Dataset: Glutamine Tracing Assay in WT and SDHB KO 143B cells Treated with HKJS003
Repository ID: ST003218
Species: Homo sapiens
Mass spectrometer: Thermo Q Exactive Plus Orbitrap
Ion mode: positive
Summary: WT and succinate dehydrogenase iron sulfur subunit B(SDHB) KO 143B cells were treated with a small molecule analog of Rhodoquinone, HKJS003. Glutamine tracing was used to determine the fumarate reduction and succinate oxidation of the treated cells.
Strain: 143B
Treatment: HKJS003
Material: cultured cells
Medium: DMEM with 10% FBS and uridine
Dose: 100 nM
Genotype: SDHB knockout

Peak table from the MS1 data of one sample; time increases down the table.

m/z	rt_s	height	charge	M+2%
114.055	526	3.5e5	-	-
497.172	526	3.0e5	-	-
491.157	526	2.7e5	-	-
177.100	526	2.0e5	-	-
153.102	526	1.9e5	-	-
153.066	526	1.8e5	-	-
200.103	528	2.8e5	-	-
263.050	528	2.7e5	-	-
75.058	529	5.8e5	-	-
339.108	529	5.7e5	-	-
359.169	529	2.0e5	-	-
144.066	530	5.8e5	-	-
428.109	530	5.5e5	-	-
592.162	530	3.6e5	-	-
390.124	530	3.0e5	-	-
91.784	530	2.9e5	-	-
345.106	530	2.5e5	-	-
98.060	530	1.5e5	-	-
71.073	530	1.2e5	-	-
405.095	532	1.8e5	-	-
378.124	533	5.0e5	-	-
652.729	533	4.2e5	-	-
156.042	533	3.7e5	-	-
381.151	533	2.8e5	-	-
641.739	533	2.5e5	-	-
105.111	533	1.8e5	-	-
367.120	535	6.3e5	-	-
304.187	535	3.2e5	-	-
184.119	535	2.3e5	-	-
184.032	535	1.8e5	-	-
184.099	536	6.2e5	-	-
184.046	536	4.6e5	-	-
578.227	536	3.8e5	-	-
469.657	536	2.5e5	-	-
286.591	538	2.6e5	-	-
449.088	538	2.0e5	-	-
179.126	538	1.9e5	-	-
75.094	538	1.3e5	-	-
134.045	538	1.2e5	-	-
184.053	539	5.6e5	-	-
133.105	539	1.5e5	-	-
120.102	539	1.1e5	-	-
265.080	540	2.3e5	-	-
92.037	540	2.1e5	-	-
119.084	542	1.2e5	-	-
428.179	542	1.0e5	-	-
192.033	543	3.7e5	-	-
417.091	543	1.6e5	-	-
146.027	543	1.5e5	-	-
139.052	545	3.9e5	-	-
331.003	545	1.3e5	-	-
430.031	545	1.1e5	-	-
264.054	545	9.7e4	-	-
455.076	545	9.3e4	-	-
88.052	545	6.3e4	-	-
133.099	546	2.2e5	-	-
195.016	546	1.0e5	-	-
794.159	546	9.7e4	-	-
606.145	546	8.4e4	-	-
439.976	546	7.6e4	-	-
814.135	546	7.5e4	-	-
288.979	546	6.8e4	-	-
310.113	546	4.9e4	-	-
423.079	547	4.8e5	-	-
289.977	547	2.8e5	-	-
213.040	547	2.3e5	-	-
169.063	547	1.8e5	-	-
819.124	547	1.8e5	1	-
290.020	547	1.2e5	-	-
628.121	547	1.1e5	-	-
588.076	547	9.9e4	-	-
170.058	547	9.6e4	-	-
122.085	547	9.5e4	-	-
246.117	547	6.5e4	-	-
132.077	549	5.6e5	-	-
791.155	549	3.1e5	1	-
234.025	549	2.2e5	-	-
216.014	549	2.1e5	-	-
616.045	549	2.0e5	-	-
316.056	549	1.6e5	-	-
325.043	549	1.2e5	-	-
182.081	549	9.5e4	-	-
268.104	549	6.3e4	-	-
127.039	549	5.6e4	-	-
422.036	550	5.5e5	1	-
625.116	550	3.7e5	1	15
141.059	550	3.6e5	-	-
168.066	550	3.0e5	-	-
654.145	550	2.4e5	1	32
289.144	550	2.3e5	-	-
126.055	550	1.9e5	-	-
97.029	550	1.5e5	-	-
145.170	550	9.3e4	-	-
171.069	550	6.8e4	-	-
192.138	550	5.3e4	-	-
171.138	550	4.5e4	-	-
250.130	552	4.0e5	-	-
145.063	552	3.9e5	-	-
630.071	552	3.8e5	1	17
653.147	552	3.5e5	-	-
